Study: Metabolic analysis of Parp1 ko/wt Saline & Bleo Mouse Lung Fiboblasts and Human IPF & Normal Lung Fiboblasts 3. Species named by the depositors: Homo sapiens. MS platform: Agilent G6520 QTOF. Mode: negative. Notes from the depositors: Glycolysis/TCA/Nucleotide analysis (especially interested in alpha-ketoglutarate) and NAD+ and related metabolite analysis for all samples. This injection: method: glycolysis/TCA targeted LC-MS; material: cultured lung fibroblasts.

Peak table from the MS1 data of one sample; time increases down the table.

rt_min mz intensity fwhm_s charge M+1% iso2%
17.55 332.913 6.6e2 9 - - -
17.57 292.888 6.2e2 14 - - -
17.58 208.070 8.9e2 41 - - -
17.58 661.367 5.2e2 10 - - -
17.58 116.929 5.1e2 11 - - -
17.58 263.051 5.1e2 31 - - -
17.58 158.081 5.1e2 32 - - -
17.60 234.922 8.7e2 9 - - -
17.60 136.891 7.5e2 16 - - -
17.60 489.280 7.1e2 33 - - -
17.60 209.067 6.2e2 16 - - -
17.60 260.924 5.8e2 7 - - -
17.60 176.984 5.8e2 13 - - -
17.62 635.355 5.9e2 18 - - -
17.62 214.913 5.0e2 10 - - -
17.63 314.906 8.7e2 13 - - -
17.63 1005.965 7.8e2 8 - - -
17.63 116.072 6.3e2 12 - - -
17.63 503.270 6.0e2 20 - - -
17.65 176.045 1.0e3 133 - - -
17.65 882.011 5.2e2 13 - - -
17.67 196.902 6.1e2 23 - - -
17.70 542.065 5.5e2 22 - - -
17.72 257.819 6.6e2 19 - - -
17.72 515.282 5.8e2 18 - - -
17.72 311.909 5.2e2 47 - - -
17.73 470.252 6.9e2 82 - - -
17.73 635.357 5.5e2 19 - - -
17.73 155.945 5.4e2 16 - - -
17.73 177.035 5.1e2 10 - - -
17.75 171.101 1.1e3 33 - - -
17.75 233.926 1.1e3 6 - - -
17.75 470.259 6.6e2 14 - - -
17.77 396.860 6.6e2 19 - - -
17.77 939.997 6.0e2 22 - - -
17.77 433.292 5.7e2 40 - - -
17.78 299.003 6.9e2 10 - - -
17.78 192.960 5.8e2 8 - - -
17.80 193.054 1.1e3 27 - - -
17.80 115.076 1.0e3 84 - - -
